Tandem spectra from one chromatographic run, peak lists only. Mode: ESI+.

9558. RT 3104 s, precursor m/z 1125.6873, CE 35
**VS (> 50 %)** 1066.585	1067.590
**S (20–50 %)** 1106.586	1107.674
**M (5–20 %)** 995.664	996.598
**W (≤ 5 %)** 1038.710	1039.544	1096.696	1097.695

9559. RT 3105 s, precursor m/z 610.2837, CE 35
**VS (> 50 %)** 397.251	448.215
**S (20–50 %)** 398.216	449.316
**M (5–20 %)** 195.118	365.221	368.209	436.214	577.293	578.371

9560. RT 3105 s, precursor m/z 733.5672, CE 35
**VS (> 50 %)** 571.428
**S (20–50 %)** 570.265
**M (5–20 %)** 378.305	521.419	552.580	553.678	715.412	716.519
**W (≤ 5 %)** 621.244	622.255

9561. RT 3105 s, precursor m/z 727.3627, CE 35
**VS (> 50 %)** 681.532
**S (20–50 %)** 545.336	615.463	641.569
**M (5–20 %)** 481.571	595.246	636.507	695.254	708.372	711.669

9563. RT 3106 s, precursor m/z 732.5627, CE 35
**VS (> 50 %)** 570.448
**M (5–20 %)** 552.549	569.814
**W (≤ 5 %)** 715.412

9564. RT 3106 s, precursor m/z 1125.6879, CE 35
**VS (> 50 %)** 1066.620	1067.631
**S (20–50 %)** 1107.712
**M (5–20 %)** 996.706	1106.822
**W (≤ 5 %)** 865.622	995.652	1039.700	1096.602	1097.622

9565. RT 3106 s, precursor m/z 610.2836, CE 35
**VS (> 50 %)** 397.278	448.204
**S (20–50 %)** 398.290	449.257	577.281
**M (5–20 %)** 195.187	236.183	365.247	368.246	436.086

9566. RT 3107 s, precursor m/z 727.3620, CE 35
**VS (> 50 %)** 641.471	681.636	709.360
**S (20–50 %)** 614.785	615.425	708.507
**M (5–20 %)** 355.084	440.329	635.557	682.425

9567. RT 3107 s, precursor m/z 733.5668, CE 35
**VS (> 50 %)** 571.370
**S (20–50 %)** 521.286	715.305
**M (5–20 %)** 364.283	425.166	453.386	570.279	609.079	621.395	716.495

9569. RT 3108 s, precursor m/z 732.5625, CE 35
**VS (> 50 %)** 570.352
**M (5–20 %)** 552.339
**W (≤ 5 %)** 521.136	714.593

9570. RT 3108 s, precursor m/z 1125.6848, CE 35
**VS (> 50 %)** 1066.643	1067.626
**S (20–50 %)** 1106.583
**M (5–20 %)** 995.624	1107.628
**W (≤ 5 %)** 996.674	1038.593	1039.635	1096.600	1097.660

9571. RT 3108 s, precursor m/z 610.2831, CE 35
**VS (> 50 %)** 397.246	448.243
**S (20–50 %)** 398.247	449.307	577.277
**M (5–20 %)** 195.157	365.261	368.154	436.117	578.389

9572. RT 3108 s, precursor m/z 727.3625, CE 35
**VS (> 50 %)** 641.226	681.533
**M (5–20 %)** 290.174	474.847	520.173	597.642	601.287	614.739	709.073	711.707

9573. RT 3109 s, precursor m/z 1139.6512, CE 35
**VS (> 50 %)** 1081.619
**S (20–50 %)** 1121.613
**M (5–20 %)** 1080.967
**W (≤ 5 %)** 1010.600	1053.586	1111.624

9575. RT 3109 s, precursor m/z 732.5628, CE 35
**VS (> 50 %)** 570.399
**M (5–20 %)** 521.416	552.566	714.484
**W (≤ 5 %)** 620.983

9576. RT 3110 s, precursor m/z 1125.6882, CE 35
**VS (> 50 %)** 1066.689	1067.632
**S (20–50 %)** 1066.070	1106.640	1107.716
**M (5–20 %)** 995.679
**W (≤ 5 %)** 996.633	1038.679	1039.692	1096.627

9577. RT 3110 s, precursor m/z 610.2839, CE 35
**VS (> 50 %)** 397.245	448.189
**S (20–50 %)** 398.298	449.320	577.327
**M (5–20 %)** 195.113	365.283	368.216	436.068	578.270

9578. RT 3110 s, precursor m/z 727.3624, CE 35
**VS (> 50 %)** 641.466	681.739
**S (20–50 %)** 431.006	708.507	709.728
**M (5–20 %)** 483.069	612.986	662.683	691.709	718.566

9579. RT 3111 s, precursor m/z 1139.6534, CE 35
**VS (> 50 %)** 1081.600
**S (20–50 %)** 1121.623
**W (≤ 5 %)** 1010.493	1053.464	1082.590	1111.567

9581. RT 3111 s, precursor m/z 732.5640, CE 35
**VS (> 50 %)** 570.444
**M (5–20 %)** 453.092	521.346	552.480	714.429
**W (≤ 5 %)** 374.832	601.832	604.239	699.713	715.203

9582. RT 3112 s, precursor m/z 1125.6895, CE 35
**VS (> 50 %)** 1066.594	1067.583
**S (20–50 %)** 1106.661	1107.620
**M (5–20 %)** 995.584	996.590
**W (≤ 5 %)** 1038.616	1039.640	1096.859	1097.722

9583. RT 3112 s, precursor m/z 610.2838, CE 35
**VS (> 50 %)** 397.239	448.195
**S (20–50 %)** 398.315	449.202	577.252
**M (5–20 %)** 195.134	365.230	368.165	436.113	578.270

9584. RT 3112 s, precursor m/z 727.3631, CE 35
**VS (> 50 %)** 641.503	681.634	709.229
**S (20–50 %)** 580.303	708.198
**M (5–20 %)** 373.266	395.062	639.956	663.513	664.668

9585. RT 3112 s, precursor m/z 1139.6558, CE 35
**VS (> 50 %)** 1081.582
**S (20–50 %)** 1121.624
**W (≤ 5 %)** 1010.636	1053.600	1111.716

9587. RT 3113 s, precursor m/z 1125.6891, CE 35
**VS (> 50 %)** 1066.600	1067.620
**S (20–50 %)** 1106.651	1107.647
**M (5–20 %)** 995.616	996.693
**W (≤ 5 %)** 1038.529	1039.698	1096.679	1097.767

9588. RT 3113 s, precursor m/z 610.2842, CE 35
**VS (> 50 %)** 397.281	448.199
**S (20–50 %)** 398.273	449.289	577.288
**M (5–20 %)** 195.104	365.291	368.190	436.127	578.360

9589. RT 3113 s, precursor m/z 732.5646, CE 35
**VS (> 50 %)** 570.269
**M (5–20 %)** 453.386	521.369
**W (≤ 5 %)** 298.800	507.509	552.528	557.883	688.457	714.198	715.445

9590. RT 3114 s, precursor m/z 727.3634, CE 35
**VS (> 50 %)** 641.446	681.808
**S (20–50 %)** 391.449	615.708	681.195	708.905
**M (5–20 %)** 465.161	516.233	601.177	614.542

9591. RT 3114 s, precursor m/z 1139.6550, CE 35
**VS (> 50 %)** 1081.588
**S (20–50 %)** 1121.596
**W (≤ 5 %)** 1010.492	1053.563	1111.613

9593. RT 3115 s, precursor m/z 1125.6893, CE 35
**VS (> 50 %)** 1066.620	1067.634
**S (20–50 %)** 1106.602	1107.676
**M (5–20 %)** 995.594	996.604
**W (≤ 5 %)** 1038.616	1039.593	1096.581	1097.757

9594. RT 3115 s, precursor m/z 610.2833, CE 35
**VS (> 50 %)** 397.240	448.227
**S (20–50 %)** 398.245	449.229	577.297
**M (5–20 %)** 195.047	365.210	368.160	436.212	578.309

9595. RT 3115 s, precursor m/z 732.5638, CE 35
**VS (> 50 %)** 570.413
**M (5–20 %)** 409.942	422.361	453.091	521.409	552.562	658.781	714.372	715.191
**W (≤ 5 %)** 534.370

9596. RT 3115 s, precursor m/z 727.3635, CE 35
**VS (> 50 %)** 641.531	681.642
**S (20–50 %)** 615.576	708.506
**M (5–20 %)** 277.109	459.031	472.694	527.530	695.551	709.633

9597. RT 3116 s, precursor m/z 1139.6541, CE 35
**VS (> 50 %)** 1081.575
**S (20–50 %)** 1121.602
**W (≤ 5 %)** 1010.615	1053.585	1111.519

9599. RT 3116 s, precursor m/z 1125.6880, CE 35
**VS (> 50 %)** 1066.785	1067.681
**S (20–50 %)** 1107.673
**M (5–20 %)** 995.699	996.625	1065.920	1106.646
**W (≤ 5 %)** 1038.666	1039.594	1097.742

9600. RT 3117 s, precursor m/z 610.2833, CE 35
**VS (> 50 %)** 397.271	448.230
**S (20–50 %)** 398.345	449.342	577.296
**M (5–20 %)** 195.187	365.303	368.233	436.235	578.338

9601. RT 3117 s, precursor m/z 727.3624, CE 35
**VS (> 50 %)** 641.360	681.657
**S (20–50 %)** 709.605
**M (5–20 %)** 413.328	480.267	589.170	597.361	638.570	663.432	695.435

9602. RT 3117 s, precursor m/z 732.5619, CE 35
**VS (> 50 %)** 570.424
**S (20–50 %)** 521.406
**M (5–20 %)** 422.195	453.181	478.269	552.468	569.802	594.924	707.201	715.151

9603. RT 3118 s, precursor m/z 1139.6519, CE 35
**VS (> 50 %)** 1081.554
**S (20–50 %)** 1121.626
**W (≤ 5 %)** 1010.579	1053.564	1082.571	1111.561

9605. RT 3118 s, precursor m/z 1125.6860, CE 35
**VS (> 50 %)** 1066.606	1067.622
**S (20–50 %)** 1107.671
**M (5–20 %)** 996.609	1106.669
**W (≤ 5 %)** 995.742	1039.591	1096.722	1097.703

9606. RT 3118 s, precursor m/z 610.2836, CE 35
**VS (> 50 %)** 397.248	448.238
**S (20–50 %)** 398.307	449.248	577.264
**M (5–20 %)** 195.094	365.236	368.179	436.112	578.300

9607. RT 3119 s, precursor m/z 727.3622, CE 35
**VS (> 50 %)** 641.460	709.490
**S (20–50 %)** 609.677	615.145	681.455
**M (5–20 %)** 374.774	557.576	663.360	664.471	713.790

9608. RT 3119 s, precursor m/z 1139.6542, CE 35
**VS (> 50 %)** 1081.588
**S (20–50 %)** 1121.616
**W (≤ 5 %)** 1010.542	1053.635	1111.660

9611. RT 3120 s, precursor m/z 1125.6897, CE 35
**VS (> 50 %)** 1066.537	1067.635
**S (20–50 %)** 1107.663
**M (5–20 %)** 995.687	996.663	1106.640
**W (≤ 5 %)** 1038.697	1039.687	1096.671	1097.663

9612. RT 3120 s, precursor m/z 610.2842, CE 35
**VS (> 50 %)** 397.269	448.168
**S (20–50 %)** 398.387	449.289	577.270
**M (5–20 %)** 195.098	365.220	368.187	436.125	578.320

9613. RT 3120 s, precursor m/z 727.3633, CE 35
**VS (> 50 %)** 641.530	681.522
**S (20–50 %)** 614.429
**M (5–20 %)** 307.263	391.209	515.328	623.317	699.341	708.420	709.383

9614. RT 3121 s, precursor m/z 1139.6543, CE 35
**VS (> 50 %)** 1081.546
**S (20–50 %)** 1121.626
**W (≤ 5 %)** 1010.494	1053.589	1111.617

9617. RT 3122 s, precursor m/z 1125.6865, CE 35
**VS (> 50 %)** 1066.625	1067.655
**S (20–50 %)** 1106.647	1107.637
**M (5–20 %)** 995.632	996.689
**W (≤ 5 %)** 1038.768	1039.660	1096.669	1097.708

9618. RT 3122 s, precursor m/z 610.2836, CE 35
**VS (> 50 %)** 397.273	448.207
**S (20–50 %)** 398.293	449.224	577.294
**M (5–20 %)** 195.101	365.274	368.218	436.096	578.399

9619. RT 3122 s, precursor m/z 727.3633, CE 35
**VS (> 50 %)** 641.510	681.592
**S (20–50 %)** 537.375	655.572
**M (5–20 %)** 413.224	484.365	610.395	615.552	629.616	708.278

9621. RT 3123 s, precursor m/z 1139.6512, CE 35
**VS (> 50 %)** 1081.582
**S (20–50 %)** 1121.573
**W (≤ 5 %)** 1010.507	1053.722	1082.678	1111.717

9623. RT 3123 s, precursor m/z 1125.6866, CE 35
**VS (> 50 %)** 1066.711	1067.646
**S (20–50 %)** 1106.616	1107.658
**M (5–20 %)** 995.687	996.644	1065.932
**W (≤ 5 %)** 1038.784	1039.695	1096.571

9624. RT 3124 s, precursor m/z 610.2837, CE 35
**VS (> 50 %)** 397.265	448.188
**S (20–50 %)** 398.295	449.212	577.272
**M (5–20 %)** 195.112	365.225	368.228	436.069	578.318

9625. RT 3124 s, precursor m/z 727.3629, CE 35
**VS (> 50 %)** 641.590	681.531
**S (20–50 %)** 559.245	708.564	709.513
**M (5–20 %)** 361.292	580.373	583.740	615.572	668.468

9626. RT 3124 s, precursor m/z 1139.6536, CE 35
**VS (> 50 %)** 1081.542
**S (20–50 %)** 1121.684
**W (≤ 5 %)** 1010.468	1053.566	1111.563	1121.058

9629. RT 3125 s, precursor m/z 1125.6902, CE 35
**VS (> 50 %)** 1066.626	1067.603
**S (20–50 %)** 1107.665
**M (5–20 %)** 996.606	1065.822	1106.665
**W (≤ 5 %)** 995.672	1038.838	1039.635	1097.666

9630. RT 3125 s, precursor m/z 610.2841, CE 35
**VS (> 50 %)** 397.259	448.178
**S (20–50 %)** 398.249	449.231	577.263
**M (5–20 %)** 195.165	365.216	368.299	436.102	578.271

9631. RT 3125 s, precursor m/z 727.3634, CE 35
**VS (> 50 %)** 641.544	681.589
**S (20–50 %)** 614.684	664.674	708.836
**M (5–20 %)** 369.995	442.102	610.484	663.410	709.688

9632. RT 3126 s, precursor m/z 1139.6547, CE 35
**VS (> 50 %)** 1081.562
**S (20–50 %)** 1121.757
**W (≤ 5 %)** 1010.553	1053.602	1111.656	1121.081

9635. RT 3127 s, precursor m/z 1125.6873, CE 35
**VS (> 50 %)** 1066.632	1067.623
**S (20–50 %)** 1107.723
**M (5–20 %)** 996.608	1065.834	1106.630
**W (≤ 5 %)** 995.592	1039.735	1097.767

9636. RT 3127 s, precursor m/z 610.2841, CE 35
**VS (> 50 %)** 397.274	448.281
**S (20–50 %)** 398.269	449.363	577.303
**M (5–20 %)** 195.132	365.247	368.150	436.163	578.311

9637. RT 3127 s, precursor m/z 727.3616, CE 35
**VS (> 50 %)** 641.482	681.561
**S (20–50 %)** 614.497	709.413
**M (5–20 %)** 391.264	429.329	546.478	657.480	669.640	682.735

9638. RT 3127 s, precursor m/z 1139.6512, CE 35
**VS (> 50 %)** 1081.597
**S (20–50 %)** 1121.627
**W (≤ 5 %)** 1010.473	1053.626	1111.711

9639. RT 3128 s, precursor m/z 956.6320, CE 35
**VS (> 50 %)** 615.705
**S (20–50 %)** 555.925	610.164	615.048	699.398	700.679
**M (5–20 %)** 343.156	597.324	659.508	703.079

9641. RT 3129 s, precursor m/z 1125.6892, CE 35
**VS (> 50 %)** 1066.687	1067.624
**S (20–50 %)** 1106.656	1107.669
**M (5–20 %)** 995.560	996.605	1065.901
**W (≤ 5 %)** 1038.529	1096.602	1097.751

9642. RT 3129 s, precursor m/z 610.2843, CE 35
**VS (> 50 %)** 397.224	448.207
**S (20–50 %)** 398.260	449.244	577.308
**M (5–20 %)** 195.068	365.207	368.145	436.233	578.332

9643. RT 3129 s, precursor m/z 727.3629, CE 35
**VS (> 50 %)** 641.380	681.504
**S (20–50 %)** 391.231	447.320	457.419	708.801	709.571
**M (5–20 %)** 303.118	682.176	687.599

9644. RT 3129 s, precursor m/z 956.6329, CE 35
**VS (> 50 %)** 597.678	615.474
**S (20–50 %)** 356.068	614.773	669.259	678.062	699.503	884.120	938.578
**M (5–20 %)** 683.472

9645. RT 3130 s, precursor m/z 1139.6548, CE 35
**VS (> 50 %)** 1081.529
**S (20–50 %)** 1121.610
**W (≤ 5 %)** 1010.611	1053.624	1111.732

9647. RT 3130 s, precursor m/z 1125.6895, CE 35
**VS (> 50 %)** 1066.797	1067.659
**S (20–50 %)** 1107.678
**M (5–20 %)** 995.533	996.564	1065.814	1106.631
**W (≤ 5 %)** 1039.817	1096.637	1097.811

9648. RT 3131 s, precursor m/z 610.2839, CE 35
**VS (> 50 %)** 397.242	448.221
**S (20–50 %)** 398.232	449.241	577.295
**M (5–20 %)** 195.093	365.244	368.146	436.172	578.322

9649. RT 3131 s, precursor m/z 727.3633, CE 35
**VS (> 50 %)** 641.359	681.657
**M (5–20 %)** 415.423	433.436	447.174	514.708	615.650	643.504	656.629	690.859

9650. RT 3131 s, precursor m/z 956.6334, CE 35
**VS (> 50 %)** 615.126	615.743
**S (20–50 %)** 337.073	593.406	647.493	669.310	685.430	909.423	911.656	937.878

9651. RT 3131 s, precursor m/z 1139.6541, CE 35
**VS (> 50 %)** 1081.584
**S (20–50 %)** 1121.619
**W (≤ 5 %)** 1010.486	1053.656	1111.485

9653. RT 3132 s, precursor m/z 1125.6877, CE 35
**VS (> 50 %)** 1066.687	1067.626
**S (20–50 %)** 1106.668	1107.719
**M (5–20 %)** 995.465	1065.909
**W (≤ 5 %)** 996.593	1038.602	1039.638	1096.632

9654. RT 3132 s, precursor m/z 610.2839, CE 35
**VS (> 50 %)** 397.227	448.227
**S (20–50 %)** 398.231	449.257	577.274
**M (5–20 %)** 195.059	365.239	368.188	436.119	578.338

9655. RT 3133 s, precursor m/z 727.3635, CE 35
**VS (> 50 %)** 641.483	681.665
**M (5–20 %)** 469.910	486.265	501.432	612.434	707.930	708.869	709.704	717.660

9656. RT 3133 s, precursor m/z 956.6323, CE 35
**VS (> 50 %)** 615.470
**S (20–50 %)** 356.986	610.964	660.355	677.523	759.602	831.718	886.674	920.160	937.863

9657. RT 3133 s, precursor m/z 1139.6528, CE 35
**VS (> 50 %)** 1081.561
**S (20–50 %)** 1121.579
**W (≤ 5 %)** 1010.686	1053.744	1082.651	1111.739

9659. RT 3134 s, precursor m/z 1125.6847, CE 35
**VS (> 50 %)** 1066.562	1067.594
**S (20–50 %)** 1106.680	1107.683
**M (5–20 %)** 995.631	996.651
**W (≤ 5 %)** 1038.598	1039.663	1096.641	1097.651

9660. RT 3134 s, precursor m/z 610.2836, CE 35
**VS (> 50 %)** 397.224	448.226
**S (20–50 %)** 398.228	449.335	577.293
**M (5–20 %)** 195.043	365.204	368.078	436.211	578.345

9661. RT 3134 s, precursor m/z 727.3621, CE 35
**VS (> 50 %)** 641.435	681.608
**S (20–50 %)** 614.431
**M (5–20 %)** 545.905	559.634	615.650	691.502	707.842	708.808	709.483

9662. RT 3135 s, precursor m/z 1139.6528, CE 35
**VS (> 50 %)** 1081.552
**S (20–50 %)** 1121.586
**W (≤ 5 %)** 1010.582	1053.617	1111.662

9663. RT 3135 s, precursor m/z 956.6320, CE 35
**VS (> 50 %)** 615.349
**S (20–50 %)** 325.095	597.643	699.561
**M (5–20 %)** 342.290	523.250	601.545	611.309	648.537	807.142

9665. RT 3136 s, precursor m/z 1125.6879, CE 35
**VS (> 50 %)** 1066.551	1067.611
**S (20–50 %)** 1107.653
**M (5–20 %)** 995.699	996.705	1106.625
**W (≤ 5 %)** 1038.669	1039.719	1096.764	1097.606

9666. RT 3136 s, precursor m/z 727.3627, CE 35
**VS (> 50 %)** 615.725	641.535	681.658
**S (20–50 %)** 429.080	485.060	613.796	671.178	681.029	708.358	713.758

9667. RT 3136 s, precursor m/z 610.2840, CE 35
**VS (> 50 %)** 397.266	448.181
**S (20–50 %)** 398.288	449.293	577.286
**M (5–20 %)** 195.116	365.282	368.139	436.169	578.350

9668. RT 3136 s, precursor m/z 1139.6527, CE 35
**VS (> 50 %)** 1081.577
**S (20–50 %)** 1121.608
**W (≤ 5 %)** 1010.638	1053.632	1111.647

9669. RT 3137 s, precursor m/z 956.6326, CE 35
**VS (> 50 %)** 615.440
**S (20–50 %)** 685.314	699.447	700.824	893.454	938.791
**M (5–20 %)** 429.931	608.925	910.001	939.862

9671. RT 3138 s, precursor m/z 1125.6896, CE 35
**VS (> 50 %)** 1067.600
**S (20–50 %)** 1066.558	1107.666
**M (5–20 %)** 996.675	1106.654
**W (≤ 5 %)** 995.675	1039.629	1097.671

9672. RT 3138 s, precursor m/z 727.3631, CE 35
**VS (> 50 %)** 641.504	681.700
**S (20–50 %)** 709.665
**M (5–20 %)** 305.075	405.799	447.432	537.551	614.543	628.607	708.458

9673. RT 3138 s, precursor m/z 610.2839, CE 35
**VS (> 50 %)** 397.233	448.232
**S (20–50 %)** 398.220	449.180
**M (5–20 %)** 195.102	365.237	368.139	436.193	577.310	578.252

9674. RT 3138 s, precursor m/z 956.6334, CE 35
**VS (> 50 %)** 615.419
**S (20–50 %)** 676.854
**M (5–20 %)** 311.186	431.304	590.209	610.986	663.290	668.220	786.488	928.641

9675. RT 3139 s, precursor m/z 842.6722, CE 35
**VS (> 50 %)** 680.508
**M (5–20 %)** 662.504	824.626
**W (≤ 5 %)** 564.261	626.625	669.076	679.875	775.769	801.680	825.501

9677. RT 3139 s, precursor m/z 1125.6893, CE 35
**VS (> 50 %)** 1066.571	1067.644
**M (5–20 %)** 995.645	1106.644	1107.610
**W (≤ 5 %)** 996.632	1038.722	1039.720	1096.610	1097.642

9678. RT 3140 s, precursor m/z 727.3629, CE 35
**VS (> 50 %)** 641.542	681.728
**S (20–50 %)** 662.251	709.568	718.042
**M (5–20 %)** 345.124	440.893	613.308	694.536	695.234

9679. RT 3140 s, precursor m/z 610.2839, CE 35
**VS (> 50 %)** 397.240	448.211
**S (20–50 %)** 398.234	449.245	577.273
**M (5–20 %)** 195.083	365.194	368.160	436.161	578.363

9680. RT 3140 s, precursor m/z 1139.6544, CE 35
**VS (> 50 %)** 1081.567
**S (20–50 %)** 1121.562
**W (≤ 5 %)** 1010.663	1053.632	1111.710

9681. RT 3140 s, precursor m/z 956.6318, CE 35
**VS (> 50 %)** 615.523
**S (20–50 %)** 340.967	663.172	669.136	699.617	759.338	870.300	893.913	937.281	937.987

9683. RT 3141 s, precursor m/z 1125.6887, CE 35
**VS (> 50 %)** 1066.624	1067.627
**S (20–50 %)** 1107.685
**M (5–20 %)** 995.626	996.754	1065.832	1106.671
**W (≤ 5 %)** 1039.609	1096.690	1097.748

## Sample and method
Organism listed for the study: Brassica oleracea var. capitata
MS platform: LTQ-FT (Thermo Fisher Scientific)
Run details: tissue: leaf; cultivar: YR Tenkuu; organism: Brassica oleracea var. capitata
Data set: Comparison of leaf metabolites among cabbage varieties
